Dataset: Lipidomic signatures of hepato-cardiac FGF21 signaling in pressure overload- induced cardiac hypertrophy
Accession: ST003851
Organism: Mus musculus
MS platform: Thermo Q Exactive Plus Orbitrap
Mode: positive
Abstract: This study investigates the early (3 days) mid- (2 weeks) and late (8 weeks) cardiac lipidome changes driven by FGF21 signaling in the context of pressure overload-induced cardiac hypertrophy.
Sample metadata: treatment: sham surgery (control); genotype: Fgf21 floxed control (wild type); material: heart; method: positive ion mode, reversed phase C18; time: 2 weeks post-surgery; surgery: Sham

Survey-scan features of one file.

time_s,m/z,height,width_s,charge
518,240.243,2.3e5,31,-
518,178.159,1.7e5,31,-
518,344.227,1.7e5,33,-
518,367.307,1.6e5,8,-
518,1490.110,1.6e5,6,-
518,388.253,1.3e5,17,-
518,788.761,1.2e5,8,-
518,1493.128,1.0e5,6,-
518,937.523,9.5e4,10,-
518,344.242,6.8e4,9,-
519,773.527,1.8e5,8,-
519,790.537,1.6e5,27,-
519,195.122,1.6e5,14,-
519,778.607,1.4e5,5,-
519,152.070,1.1e5,28,-
519,176.128,8.8e4,19,-
519,358.258,7.3e4,17,-
520,224.128,1.1e6,12,1
520,164.143,4.1e5,33,-
520,337.273,1.9e5,10,-
520,857.563,1.3e5,14,-
520,305.302,1.3e5,28,-
520,556.441,7.9e4,19,-
521,837.546,2.0e5,12,1
521,660.489,1.1e5,23,-
521,703.576,1.0e5,12,-
521,318.190,9.4e4,22,-
521,180.102,9.3e4,11,-
521,199.209,6.9e4,12,-
522,758.555,2.5e5,11,-
522,424.487,1.9e5,29,1
522,665.514,1.1e5,9,-
522,182.165,1.1e5,23,-
522,1243.349,9.6e4,6,-
522,328.196,9.6e4,26,-
523,840.573,4.5e5,21,1
523,153.138,2.0e5,27,-
523,408.368,7.7e4,5,-
523,500.370,6.7e4,18,-
523,316.211,6.7e4,12,-
524,718.575,4.7e5,18,1
524,848.613,3.4e5,14,-
524,199.075,1.6e5,16,-
524,214.227,1.3e5,17,-
524,432.280,1.3e5,17,-
524,1206.340,1.2e5,9,-
524,186.851,1.1e5,13,-
524,452.394,9.5e4,21,-
524,169.170,1.3e6,30,1
524,224.128,1.2e6,4,-
524,162.076,1.7e5,24,-
524,1199.865,1.2e5,4,-
524,230.247,9.9e4,22,-
524,199.073,8.3e4,13,-
524,267.158,7.1e4,8,-
524,320.206,6.7e4,16,-
524,502.373,6.6e4,7,-
525,1434.086,2.3e5,11,1
525,180.138,1.5e5,8,-
525,652.777,1.3e5,7,-
525,730.575,1.1e5,11,-
525,185.983,8.0e4,19,-
526,610.183,5.9e5,8,1
526,186.058,3.5e5,24,-
526,1491.182,2.4e5,13,1
526,849.618,2.1e5,12,-
526,1476.075,1.3e5,4,-
526,787.631,6.6e4,6,-
527,658.541,1.9e5,22,1
527,865.577,1.8e5,17,-
527,722.510,1.8e5,13,-
527,761.274,1.5e5,7,-
527,396.331,1.4e5,12,-
527,653.446,1.0e5,7,-
527,297.242,7.8e4,12,-
527,179.106,7.5e4,18,-
527,362.216,6.6e4,16,-
528,1460.103,1.5e6,10,1
528,758.611,1.3e6,9,1
528,1482.084,1.9e5,8,1
528,195.122,1.5e5,6,-
528,819.573,1.2e5,11,-
528,1457.139,1.1e5,6,1
528,478.292,7.8e4,8,-
528,295.226,7.7e4,7,-
528,404.264,6.6e4,17,-
530,822.600,1.0e6,19,1
530,844.079,4.7e5,11,2
530,779.602,3.7e5,11,1
530,563.056,3.4e5,8,3
530,238.227,1.4e5,31,-
530,1162.354,1.3e5,11,2
530,1151.864,1.1e5,10,-
530,183.101,9.3e4,19,-
530,559.507,8.6e4,8,-
531,730.539,1.2e6,11,1
531,171.185,1.0e6,33,1
531,798.540,4.2e5,16,1
531,864.574,2.9e5,22,-
531,190.268,1.9e5,12,-
531,1168.830,1.7e5,5,-
531,653.111,1.5e5,18,-
531,759.891,1.5e5,15,1
531,714.165,1.4e5,11,-
531,783.065,1.4e5,9,-
531,362.368,1.4e5,20,-
531,300.201,1.3e5,31,-
531,458.471,1.2e5,23,-
531,861.703,1.2e5,13,-
531,1490.114,1.1e5,7,-
531,422.794,1.1e5,10,-
531,743.543,1.1e5,12,-
531,399.769,1.1e5,6,-
531,745.558,9.6e4,12,-
531,258.279,8.6e4,22,-
531,199.192,7.7e4,10,-
531,204.138,7.5e4,11,-
531,327.007,6.9e4,20,-
532,190.270,4.0e5,12,-
532,771.572,1.5e5,9,2
532,785.642,1.3e5,4,-
532,789.041,1.1e5,7,-
532,270.315,9.8e4,24,-
532,570.457,9.4e4,17,-
533,210.196,1.8e5,26,-
533,761.267,1.5e5,15,1
533,158.154,1.3e5,24,-
533,389.396,1.1e5,24,-
533,704.515,1.1e5,18,-
533,242.284,1.0e5,25,-
533,430.388,7.6e4,12,-
533,847.687,6.9e4,5,-
534,195.122,1.9e5,8,-
534,636.471,1.4e5,9,-
534,178.122,1.3e5,26,-
534,686.572,1.3e5,23,-
534,761.163,9.5e4,11,-
534,237.148,8.0e4,11,-
534,170.117,7.6e4,10,-
534,818.637,1.2e6,18,1
534,798.599,1.2e6,14,1
534,886.630,2.6e5,11,-
534,784.522,1.5e5,4,-
534,346.310,1.3e5,30,-
534,222.112,1.3e5,16,-
534,424.362,1.1e5,23,-
534,512.415,1.0e5,23,-
534,372.222,9.9e4,24,-
534,388.269,7.5e4,15,-
534,487.506,6.8e4,18,-
536,820.584,1.5e6,14,1
536,520.508,7.6e5,8,1
536,780.588,6.5e5,15,1
536,706.575,6.2e5,17,1
536,274.273,2.3e5,29,-
536,836.543,1.9e5,11,-
536,760.812,1.4e5,16,-
536,1492.070,1.2e5,6,1
536,535.625,1.1e5,14,-
536,302.305,1.1e5,24,-
536,522.597,9.7e4,12,-
536,374.253,8.0e4,6,-
536,165.091,7.4e4,8,-
537,538.519,1.1e6,8,1
537,186.058,4.3e5,6,-
537,804.623,3.0e5,17,1
537,1486.118,2.6e5,17,1
537,722.527,1.8e5,8,-
537,228.195,1.1e5,23,-
537,394.352,9.5e4,21,-
537,634.541,8.6e4,10,-
538,783.637,1.6e6,14,1
538,863.634,4.6e5,15,-
538,709.515,1.8e5,6,-
540,759.628,1.3e6,19,-
540,768.553,9.1e5,11,1
540,756.592,4.4e5,9,-
540,194.080,2.9e5,11,-
540,226.120,1.9e5,9,-
540,175.123,1.5e5,24,-
540,194.209,1.3e5,8,-
541,758.571,1.5e6,28,1
541,806.605,1.1e6,11,1
541,814.533,9.7e5,31,1
541,788.561,4.2e5,13,-
541,681.484,2.1e5,6,-
541,196.248,1.5e5,6,-
542,778.576,1.3e6,13,-
542,808.576,5.4e5,13,-
544,868.652,1.3e6,17,-
545,185.076,3.9e5,17,-
545,652.491,1.8e5,6,-
546,779.579,8.0e5,13,-
546,200.372,5.9e5,11,-
546,202.775,4.3e5,11,-
546,198.261,3.1e5,13,-
546,870.658,2.8e5,17,-
546,808.621,2.7e5,14,-
546,868.633,2.3e5,15,-
547,200.375,9.9e5,11,-
547,200.498,6.1e5,10,-
547,198.263,5.5e5,8,-
547,200.502,5.1e5,11,-
547,879.636,4.8e5,12,1
547,200.499,4.1e5,10,-
547,791.824,4.0e5,11,-
547,200.495,3.6e5,11,-
547,202.772,3.2e5,13,-
547,732.590,2.1e5,22,-
547,200.623,1.9e5,13,-
547,514.534,1.8e5,15,-
547,200.629,1.6e5,6,-
548,652.503,4.9e5,11,-
548,830.566,3.8e5,16,-
548,653.504,3.7e5,13,-
548,793.282,3.6e5,13,-
548,811.355,3.6e5,12,-
548,893.652,2.9e5,18,-
548,200.625,2.2e5,10,-
549,651.489,6.8e5,7,-
549,907.689,4.6e5,13,-
549,865.641,3.0e5,12,-
549,200.621,1.8e5,9,-
550,869.657,7.4e5,17,-
550,749.530,3.1e5,9,-
550,203.532,1.8e5,10,-
550,846.634,4.0e5,7,1
550,579.534,2.5e5,13,-
550,203.534,2.5e5,6,-
550,205.863,2.2e5,7,-
550,205.860,1.6e5,8,-
550,205.984,1.4e5,9,-
552,790.560,1.0e6,16,1
552,702.543,1.0e6,10,1
552,651.501,7.1e5,8,-
552,809.654,5.5e5,11,-
552,749.732,2.7e5,9,1
552,205.991,1.2e5,7,-
552,179.106,1.2e5,9,-
553,776.560,1.1e6,13,-
553,1484.064,1.7e5,6,-
555,692.522,1.7e6,10,1
555,748.726,2.9e5,9,-
555,764.523,2.2e5,11,-
555,408.368,1.0e5,12,-
557,605.550,1.3e6,13,1
557,738.544,4.8e5,9,1
557,747.720,2.1e5,8,-
557,825.620,9.8e4,9,-
557,639.659,9.3e4,16,-
557,195.138,7.8e4,116,-
557,747.573,7.2e4,13,-
558,708.556,3.1e5,9,1
558,874.570,2.2e5,12,1
558,818.636,1.7e5,5,-
558,848.554,1.5e5,9,1
558,496.420,1.0e5,15,-
558,546.400,7.6e4,12,-
559,858.596,1.6e6,12,1
559,820.583,3.8e5,6,1
559,894.646,1.1e5,11,-
559,747.629,7.9e4,11,-
560,171.149,6.2e5,13,-
560,658.540,5.8e5,11,1
560,895.672,5.1e5,15,1
560,832.564,3.0e5,15,1
560,546.524,2.3e5,8,1
560,628.782,2.0e5,7,-
560,746.569,1.8e5,16,-
560,870.597,1.1e5,10,1
560,855.638,8.8e4,6,-
560,158.096,8.2e4,30,-
560,167.106,7.7e4,13,-
560,344.242,7.6e4,28,-
560,332.206,6.9e4,9,-
561,224.128,1.3e6,20,-
561,564.535,4.0e5,8,1
561,833.586,4.0e5,32,-
561,892.653,1.6e5,11,-
561,376.232,8.4e4,12,-
561,374.341,8.1e4,31,-
561,418.279,7.8e4,5,-
561,164.107,7.7e4,7,-
561,290.159,7.4e4,16,-
561,337.273,7.1e4,23,-
561,476.306,6.7e4,11,-
562,171.185,1.1e6,22,-
562,756.591,4.0e5,12,1
562,856.581,2.8e5,10,1
562,862.611,2.3e5,12,1
562,195.122,1.6e5,8,-
562,772.525,1.3e5,10,1
562,822.598,8.2e4,10,-
562,158.165,8.1e4,28,-
562,320.206,7.1e4,9,-
562,586.523,6.7e4,8,-
563,745.622,6.6e5,14,-
563,764.559,5.6e5,9,1
563,178.159,1.6e5,268,-
563,629.451,1.4e5,12,-
563,906.668,8.8e4,8,-
563,482.266,7.4e4,12,-
563,334.185,7.1e4,10,-
563,728.603,6.9e4,6,-
564,733.622,1.4e6,11,1
564,832.582,6.5e5,33,-
564,728.561,2.6e5,11,1
564,782.608,1.2e5,12,1
564,162.128,7.6e4,234,-
565,608.525,2.2e5,8,1
565,206.102,7.2e4,8,-
565,348.237,7.2e4,27,-
566,168.157,2.8e5,369,-
566,841.591,1.5e5,16,-
566,195.122,1.5e5,5,-
567,175.123,1.2e5,305,-
568,780.555,4.8e5,16,1
568,876.658,1.4e5,20,-
569,840.587,3.3e5,14,-
569,856.684,1.7e5,10,1
569,728.549,1.4e5,12,-
569,787.321,1.3e5,13,-
569,808.619,2.5e5,11,1
569,629.117,2.1e5,16,-
569,238.227,1.5e5,247,-
569,798.091,1.3e5,10,-
569,786.344,1.1e5,6,2
569,288.180,8.3e4,18,-
569,816.573,8.2e4,16,-
570,196.774,3.1e5,9,-
570,802.570,2.2e5,12,1
570,1201.378,1.7e5,11,1
570,757.555,1.6e5,13,-
570,196.771,1.3e5,11,-
570,826.559,1.3e5,8,-
570,1198.872,1.1e5,5,-
570,688.526,7.4e4,8,-
571,809.081,1.8e5,13,-
571,577.519,1.8e5,11,1
571,756.554,1.8e5,22,-
571,161.107,1.4e5,270,-
571,785.873,1.4e5,15,-
571,1202.883,1.2e5,11,-
571,743.540,1.1e5,6,-
571,226.159,8.6e4,26,-
571,327.252,7.7e4,10,-
571,787.310,7.3e4,5,-
572,150.128,1.9e5,244,-
572,806.074,1.4e5,8,-
572,740.521,1.4e5,17,1
572,328.196,1.1e5,234,-
572,1226.385,9.3e4,11,-
572,348.325,9.1e4,30,-
572,195.185,7.3e4,247,-
572,1472.030,7.0e4,5,-
574,684.556,1.5e6,10,1
574,824.556,5.5e5,16,1
574,251.046,2.0e5,10,-
574,607.375,1.9e5,10,1
574,152.062,1.7e5,9,-
574,195.122,1.5e5,7,-
574,1325.898,1.4e5,8,1
574,1449.045,1.3e5,8,-
574,1207.856,1.3e5,12,2
574,876.571,1.1e5,11,-
574,903.677,1.0e5,19,-
574,816.588,1.0e5,21,-
574,815.060,9.5e4,12,2
574,342.211,7.9e4,25,-
574,297.242,7.6e4,29,-
574,153.070,7.0e4,10,-
574,192.065,6.9e4,8,-
575,844.653,1.5e6,20,1
575,778.555,1.4e6,9,1
575,1342.925,8.3e5,8,1
575,1370.956,5.8e5,8,1
575,694.495,5.6e5,11,1
575,685.435,5.0e5,10,1
575,327.077,4.2e5,8,-
575,792.602,3.6e5,8,1
575,607.391,2.3e5,9,1
575,1201.879,2.2e5,10,-
575,1384.975,2.0e5,6,1
575,233.036,1.5e5,8,-
575,176.128,1.1e5,33,-
575,919.710,8.3e4,17,-
577,169.170,1.5e6,33,1
577,830.637,3.0e5,21,1
577,180.138,1.3e5,62,-
577,701.410,1.1e5,7,-
577,327.008,9.5e4,244,-
577,762.561,7.4e4,9,-
578,171.149,6.5e5,48,-
578,796.583,4.6e5,12,1
578,380.336,7.2e4,32,-
578,269.247,6.8e4,9,-
579,738.545,1.1e6,14,1
579,754.569,2.3e5,12,-
579,195.122,1.8e5,5,-
579,170.096,9.6e4,328,-
